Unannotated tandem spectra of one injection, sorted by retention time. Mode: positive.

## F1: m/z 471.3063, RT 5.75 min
471.3062 999; 463.2214 29; 446.2331 80; 445.2244 180;
434.2421 33; 433.2285 66; 427.2195 38; 352.3018 26;
137.0978 26; 133.0994 32; 119.0833 29; 115.0811 30

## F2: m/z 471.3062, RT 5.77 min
471.3056 999; 463.2382 43; 447.2451 64; 445.2227 166;
435.2389 57; 427.2178 61; 411.2492 36; 285.2445 58;
135.0808 46

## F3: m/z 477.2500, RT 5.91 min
475.3417 48; 474.3459 46; 469.2601 49; 467.2716 169;
451.2589 72; 450.2598 384; 449.2583 999; 433.2517 70;
432.2497 316; 431.2459 910; 414.2425 186; 413.2388 381;
395.2301 153; 378.4433 39; 343.1663 39; 189.1604 45;
163.1099 65; 125.1218 41; 107.0869 39; 101.0586 55;
94.0421 42; 82.9433 37

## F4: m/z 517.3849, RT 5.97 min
517.3887 361; 515.3671 112; 487.3679 49; 485.3521 24;
485.2735 24; 469.2743 30; 468.2708 78; 467.2680 424;
451.2713 44; 450.2602 204; 449.2566 999; 433.2599 29;
432.2496 151; 431.2449 694; 421.2525 26; 416.2795 52;
415.2794 80; 414.2420 39; 413.2376 208; 396.2338 46;
395.2286 47; 357.2814 23

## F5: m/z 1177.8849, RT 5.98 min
788.6052 27; 787.6008 167; 786.5972 576; 785.5941 999;
768.5864 54; 767.5828 112; 393.2996 69; 376.2924 91;
375.2891 355; 359.2850 22; 358.2819 176; 357.2786 686

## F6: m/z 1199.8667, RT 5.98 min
809.5827 142; 808.5791 514; 807.5754 999; 608.9213 27;
608.4199 36; 434.2963 22; 433.2924 89; 417.2880 25;
416.2853 158; 415.2816 644

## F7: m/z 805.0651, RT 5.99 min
609.9249 36; 609.4229 103; 608.9216 218; 608.4197 302;
434.2954 32; 433.2924 162; 417.2893 25; 416.2850 207;
415.2816 999; 413.2653 55; 410.3254 22; 357.2781 54

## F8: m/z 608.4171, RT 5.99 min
608.4176 109; 599.9160 22; 599.4144 36; 467.2643 27;
450.2625 20; 449.2576 75; 431.2475 58; 421.7784 34;
421.2799 31; 412.7751 42; 412.2733 70; 403.2679 41;
394.2615 27; 359.2845 28; 358.2817 257; 357.2782 999;
339.2675 50

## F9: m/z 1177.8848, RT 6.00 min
788.6044 24; 787.6009 140; 786.5974 502; 785.5941 999;
783.5786 24; 768.5867 47; 767.5831 105; 393.2998 75;
376.2928 100; 375.2891 401; 359.2852 27; 358.2820 205;
357.2787 808; 339.2677 26

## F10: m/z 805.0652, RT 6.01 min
609.9244 28; 609.4219 83; 608.9218 186; 608.4193 270;
607.9142 37; 607.4121 46; 434.2954 31; 433.2925 159;
417.2878 24; 416.2852 208; 415.2817 999; 414.2695 91;
413.2661 323; 357.2789 67

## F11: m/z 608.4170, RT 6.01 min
608.4182 103; 599.9151 28; 599.4117 30; 467.2647 39;
450.2631 22; 449.2570 75; 447.2399 30; 431.2456 38;
421.7791 32; 421.2767 58; 412.7745 56; 412.2709 81;
411.7665 49; 411.2631 76; 410.2578 34; 403.2675 64;
402.2593 29; 394.2617 25; 359.2850 28; 358.2816 281;
357.2785 999; 339.2677 39

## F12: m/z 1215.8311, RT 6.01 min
829.5587 68; 827.5417 40; 826.5507 35; 825.5459 122;
824.5436 530; 824.0440 29; 823.5405 999; 822.5267 109;
821.5253 142; 785.5908 24; 431.2579 26; 357.2769 26

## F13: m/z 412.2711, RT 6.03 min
395.2278 35; 359.2821 29; 358.2821 259; 357.2782 999;
356.2669 26; 355.2616 50; 339.2654 49; 321.2574 34;
275.1999 41; 261.1826 34; 249.1819 35; 247.1698 45;
229.1908 25; 221.1545 48; 215.1792 53; 201.1646 26;
195.1359 64; 161.1311 26; 149.1304 35; 147.1147 38;
135.1157 65; 107.0842 27

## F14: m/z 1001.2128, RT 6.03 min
823.5331 24; 806.0804 28; 805.5667 57; 805.0667 79;
804.5663 74; 785.5927 31; 610.9186 21; 610.4201 44;
609.9229 93; 609.4217 303; 608.9205 679; 608.4185 999;
607.9117 169; 607.4123 196; 357.2771 41

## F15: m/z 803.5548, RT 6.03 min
609.9265 38; 609.4227 122; 608.9213 304; 608.4193 417;
607.9109 44; 607.4101 66; 599.4147 30; 434.2967 33;
433.2930 163; 416.2844 186; 415.2821 999; 414.2697 106;
413.2658 481; 410.3254 38; 408.3100 29; 358.2838 26;
357.2785 81

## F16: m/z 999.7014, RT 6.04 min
824.5361 33; 823.5397 33; 806.5696 23; 806.0812 20;
805.5693 56; 805.0701 91; 804.5665 110; 610.9090 32;
610.4182 47; 609.9244 134; 609.4218 294; 608.9225 634;
608.4197 999; 607.9162 159; 607.4118 207; 357.2770 25

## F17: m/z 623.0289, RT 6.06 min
623.0311 999; 559.0161 42; 558.0156 260; 541.0083 61;
540.0070 851; 477.9898 390; 475.9930 137; 457.9875 45;
455.9863 142; 416.9641 40; 415.9736 119; 414.9652 44;
413.9754 122; 393.9672 129; 357.2809 43; 331.9508 77;
204.9757 41; 162.1110 70

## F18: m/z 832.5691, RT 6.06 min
829.5498 67; 757.5183 76; 443.3095 53; 442.2820 54;
441.2825 297; 440.2744 999; 438.2703 140; 437.2620 382;
436.2592 111; 423.2705 56; 422.2647 148; 419.3528 81;
402.3443 178; 401.3391 337; 384.3363 78; 383.3296 234;
379.2212 60; 375.2880 70; 358.2813 144; 357.2801 566;
300.2615 89; 299.2562 698

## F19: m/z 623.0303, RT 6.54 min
623.0326 961; 558.0179 370; 541.0073 169; 540.0059 999;
477.9925 359; 475.9933 199; 457.9946 55; 455.9877 215;
415.9731 150; 413.9772 69; 395.9628 65; 393.9707 174;
352.9425 48; 351.9622 48; 333.9449 47; 331.9500 90;
289.9427 43; 125.9897 58

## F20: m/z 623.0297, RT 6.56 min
623.0322 999; 559.0117 40; 558.0152 326; 541.0136 69;
540.0054 921; 477.9907 295; 475.9958 201; 457.9907 69;
455.9892 148; 415.9729 149; 413.9726 112; 393.9691 143;
351.9602 65; 331.9523 105

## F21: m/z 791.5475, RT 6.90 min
791.5504 879; 773.5389 29; 755.5250 27; 453.2788 31;
452.2759 259; 451.2722 999; 434.2660 126; 433.2612 491;
416.2538 81; 415.2523 359; 397.2405 35; 360.2898 20;
359.2932 70

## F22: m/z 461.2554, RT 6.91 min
459.3195 68; 453.2752 83; 452.2783 395; 451.2711 999;
437.2540 34; 435.2592 28; 434.2653 329; 433.2629 918;
417.2491 37; 416.2504 295; 415.2524 908; 399.2486 87;
398.2449 216; 397.2406 634; 269.2243 51; 245.0939 31;
219.0977 28; 203.1057 34; 165.0918 43; 95.0811 43

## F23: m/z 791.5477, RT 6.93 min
791.5505 863; 774.5493 33; 773.5363 49; 756.5327 27;
755.5309 69; 453.2774 47; 452.2763 218; 451.2731 999;
435.2672 27; 434.2650 122; 433.2621 449; 416.2537 72;
415.2512 329; 397.2415 37; 360.2961 45; 359.2938 148;
195.1376 21

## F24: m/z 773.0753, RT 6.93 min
756.5300 25; 755.5280 50; 401.2956 25; 400.2907 219;
399.2867 999; 394.3272 25; 360.2971 42; 359.2935 159

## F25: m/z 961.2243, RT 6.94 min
775.5844 58; 774.0799 63; 773.5801 177; 773.0802 370;
772.5759 350; 764.5797 106; 764.0695 129; 763.5723 109;
755.5347 72; 745.5608 56; 737.5599 138; 737.0611 155;
736.5552 209; 588.4393 125; 587.9385 445; 587.4365 542;
557.9142 96; 557.4122 137; 400.2909 274; 399.2871 999;
360.2990 106; 359.2929 543

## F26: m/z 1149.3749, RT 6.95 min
961.7397 32; 960.7296 41; 777.5907 61; 776.5884 196;
775.5840 488; 775.0759 45; 774.5781 61; 774.0829 141;
773.5796 406; 773.0779 692; 772.5781 720; 764.5750 39;
764.0756 93; 763.5699 75; 737.0555 40; 588.4380 54;
587.9379 134; 587.4375 150; 401.2948 34; 400.2902 233;
399.2868 999; 359.2959 37

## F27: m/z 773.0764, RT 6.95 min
755.5289 56; 557.4104 26; 401.2932 25; 400.2898 191;
399.2862 999; 394.3312 29; 360.2954 42; 359.2946 171

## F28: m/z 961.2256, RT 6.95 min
775.5844 95; 774.0791 89; 773.5770 259; 773.0809 297;
772.5759 461; 764.5806 81; 764.0721 209; 763.5732 168;
737.5611 125; 737.0586 305; 736.5541 298; 588.4379 112;
587.9390 330; 587.4356 398; 566.4158 80; 557.9160 108;
557.4092 171; 400.2921 194; 399.2870 999; 360.2968 209;
359.2924 546; 357.2765 86

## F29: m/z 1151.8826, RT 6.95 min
1114.8173 27; 776.5853 36; 775.5842 86; 774.0818 39;
773.5783 86; 773.0796 144; 772.5786 163; 764.5734 29;
764.0738 46; 763.5706 53; 737.5557 28; 737.0585 73;
736.5569 70; 587.4324 41; 557.9144 48; 557.4139 38;
401.2925 49; 400.2893 290; 399.2863 999; 360.2970 74;
359.2938 209; 357.2796 26

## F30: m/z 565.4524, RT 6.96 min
563.3696 40; 562.3597 54; 361.3000 61; 360.2944 375;
359.2937 999; 342.2835 48; 341.2831 142; 323.2711 93;
263.1981 63; 249.1816 75; 245.2268 63; 205.1948 56;
203.1800 58; 195.1375 109; 191.1766 36; 181.1201 52;
177.1648 50; 169.1220 41; 163.1466 52; 149.1326 59;
135.1144 84; 121.0992 40

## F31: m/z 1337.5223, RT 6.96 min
1150.8856 52; 963.4241 53; 962.7358 124; 962.2266 343;
961.7249 544; 961.2323 736; 960.7250 429; 793.5911 61;
782.5822 65; 774.5734 100; 774.0831 200; 773.5801 666;
773.0771 946; 772.5751 999; 766.9129 47; 763.5641 101;
755.3821 47

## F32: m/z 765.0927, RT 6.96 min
758.5637 41; 757.5704 59; 576.4404 70; 401.2879 55;
400.2941 177; 399.2870 909; 394.3336 193; 381.2763 239;
361.3069 40; 360.2966 339; 359.2920 999; 357.2739 99;
341.2821 111; 249.1793 52; 238.1933 36; 238.1335 38;
217.1925 39; 209.1496 77; 177.1607 63; 169.1207 58

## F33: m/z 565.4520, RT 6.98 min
563.3973 67; 563.3498 55; 562.3490 62; 361.3038 52;
360.2987 191; 359.2932 999; 342.2849 55; 341.2859 152;
324.2766 68; 323.2754 130; 277.2151 103; 263.2026 155;
250.1749 43; 249.1806 99; 235.1677 40; 223.1738 66;
209.1567 48; 177.1644 81; 169.1182 40; 163.1501 61;
149.1321 94; 95.0833 53

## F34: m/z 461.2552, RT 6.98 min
459.3509 43; 453.2776 38; 452.2810 253; 451.2734 959;
435.2691 88; 434.2635 316; 433.2628 999; 417.2523 43;
416.2515 111; 415.2518 766; 403.2561 47; 399.2401 57;
398.2447 135; 397.2425 641; 165.0896 47; 163.1452 35;
109.1011 44; 95.0849 39; 94.0731 47; 93.0699 38;
82.9429 54; 81.0705 37

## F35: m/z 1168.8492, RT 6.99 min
798.5753 35; 797.5646 76; 795.5556 39; 795.0621 25;
794.5613 69; 793.5571 149; 793.0707 31; 792.5558 450;
792.0576 86; 791.5500 999; 791.4451 23; 421.2667 27;
420.3545 22; 419.3500 29; 400.2870 21; 399.2938 27;
385.3448 40; 367.3345 22; 359.2939 23; 357.2823 23

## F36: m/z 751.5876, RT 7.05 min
393.2970 24; 376.2978 42; 375.2874 260; 360.2953 32;
359.2934 144; 358.2804 216; 357.2787 999; 341.2774 28;
340.2751 57; 339.2687 250; 321.2556 36; 257.2300 23;
249.1817 23; 229.1561 40; 223.1720 23; 203.1799 24;
195.1376 33; 175.1483 52; 161.1302 39; 147.1164 29;
135.1154 57; 123.1147 22

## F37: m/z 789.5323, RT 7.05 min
789.5333 370; 787.5216 999; 786.4633 38; 600.8699 45;
590.6046 39; 451.2742 95; 450.2586 210; 449.2574 739;
433.2633 38; 432.2497 83; 431.2462 457; 414.2448 59;
413.2383 224

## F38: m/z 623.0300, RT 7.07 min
623.0308 999; 559.0126 37; 558.0135 194; 541.0072 44;
540.0050 697; 477.9892 292; 475.9928 120; 457.9796 51;
455.9906 88; 415.9726 97; 413.9742 68; 393.9726 143;
351.9583 47; 331.9526 72; 287.9486 38

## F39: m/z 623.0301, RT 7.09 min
623.0317 999; 559.0179 67; 558.0176 325; 541.0016 103;
540.0040 840; 477.9889 372; 475.9919 190; 457.9878 52;
455.9844 239; 415.9686 87; 413.9778 115; 395.9717 44;
393.9710 233; 373.9607 40; 351.9587 66; 331.9505 85;
290.9264 66; 289.9433 54; 269.9334 50

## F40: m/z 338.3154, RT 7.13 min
338.3142 69; 336.3038 93; 322.2098 129; 321.2104 999;
268.2986 142; 266.2849 57; 243.1282 54; 223.1366 50;
207.1065 49; 189.0439 73; 169.0509 62; 139.0729 93;
135.1163 83; 110.9732 87; 81.0674 72; 72.9563 54

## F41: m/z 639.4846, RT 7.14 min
639.4875 296; 376.2425 96; 375.2410 480; 359.2341 26;
358.2343 207; 357.2301 999; 340.2230 124; 339.2202 718;
322.2129 21; 321.2091 123

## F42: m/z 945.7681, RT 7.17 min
645.4950 33; 644.4841 29; 643.4802 72; 642.4955 53;
641.4940 210; 640.4891 164; 639.4868 67; 347.2423 27;
346.2409 195; 345.2371 999

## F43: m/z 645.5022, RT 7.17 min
379.2371 22; 361.2183 44; 347.2712 35; 346.2697 123;
346.2402 220; 345.2371 999

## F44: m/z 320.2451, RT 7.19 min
305.0899 282; 266.2518 282; 191.1775 312; 135.1150 999;
121.1004 264; 95.0843 409; 83.0825 497; 69.0700 343

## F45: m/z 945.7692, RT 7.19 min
645.4956 43; 644.4831 51; 643.4863 96; 642.4915 85;
641.4950 239; 640.4908 178; 639.4823 91; 361.2241 22;
347.2454 31; 346.2413 202; 345.2368 999; 323.2565 24

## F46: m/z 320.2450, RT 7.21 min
285.1778 414; 273.1160 427; 253.0285 401; 208.1307 730;
167.1425 717; 149.1317 999; 136.1168 526; 121.0950 421;
107.0833 447; 69.0699 624

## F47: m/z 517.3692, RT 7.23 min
517.3696 999; 456.3179 50; 455.3130 50; 345.2334 51;
339.2217 63; 251.0301 88; 142.0472 48

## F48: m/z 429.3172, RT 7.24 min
429.3159 999; 359.2505 55; 358.2365 181; 357.2259 217;
340.2250 174; 339.2208 300; 322.2104 55; 321.2054 160;
289.2114 125; 159.1142 63; 85.0270 65

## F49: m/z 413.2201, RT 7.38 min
355.2080 79; 330.1994 146; 329.1973 736; 313.2064 81;
312.1924 84; 311.1876 999; 309.1795 55; 293.1790 451;
205.0534 66; 177.0924 60

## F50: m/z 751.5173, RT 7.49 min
751.5168 999; 437.2189 53; 425.2178 52; 357.2769 61;
339.2737 50; 177.1109 54; 133.0856 55

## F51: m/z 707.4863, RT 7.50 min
707.4929 999; 238.3108 39; 133.0837 58

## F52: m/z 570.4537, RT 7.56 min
371.2282 353; 339.2936 412; 178.1227 363; 149.1309 283;
133.0841 999

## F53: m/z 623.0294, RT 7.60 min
623.0314 977; 621.4366 50; 620.4426 65; 619.4392 177;
558.0143 282; 541.0043 149; 540.0061 999; 478.9781 44;
477.9893 346; 475.9911 192; 457.9830 39; 456.9873 45;
455.9864 253; 415.9752 79; 413.9742 143; 393.9717 155;
391.9681 55; 353.9580 47; 331.9525 141; 311.9481 40;
309.9493 44; 206.9677 57

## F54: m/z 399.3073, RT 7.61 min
399.3083 999; 345.2261 46; 311.2913 104

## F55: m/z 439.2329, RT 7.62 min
355.2141 280; 338.2028 235; 337.2039 999; 321.1963 202;
319.1943 472; 188.0686 187; 85.1004 175

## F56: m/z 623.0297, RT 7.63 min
623.0311 999; 620.4540 57; 619.4420 49; 559.0239 45;
558.0169 315; 540.9976 76; 540.0064 839; 479.0039 45;
477.9888 281; 475.9905 133; 457.9822 80; 455.9852 116;
415.9742 78; 413.9714 116; 393.9716 225; 351.9638 57;
331.9540 58; 287.9490 42; 269.9373 42

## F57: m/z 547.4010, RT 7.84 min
545.3965 37; 521.2583 32; 493.2634 35; 330.2010 110;
329.1991 432; 312.1912 244; 311.1878 999; 294.1831 72;
293.1769 379; 188.9632 21; 131.0682 55

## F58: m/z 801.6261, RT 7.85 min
548.4088 89; 547.3985 305; 341.1595 52; 330.2022 291;
329.1989 931; 312.1935 155; 311.1890 999; 293.1776 635;
133.0834 93

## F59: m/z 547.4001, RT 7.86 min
501.3327 39; 330.1989 68; 329.1996 710; 312.1928 239;
311.1884 999; 294.1837 104; 293.1782 497; 249.1512 35;
189.1647 40; 162.1183 46; 131.0690 38; 95.0825 37

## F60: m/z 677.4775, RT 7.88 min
677.4813 999; 349.1828 47; 311.1835 62; 200.9538 47;
180.1167 61; 89.0577 52

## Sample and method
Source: Homo sapiens
Mass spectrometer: maXis
Preparation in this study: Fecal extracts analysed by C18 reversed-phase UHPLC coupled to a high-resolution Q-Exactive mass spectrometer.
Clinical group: Crohn's disease
Material: feces
Title: IBD Severity Part 2 Human Samples
Tags: Human, IBD, Fecal, Serum
Repository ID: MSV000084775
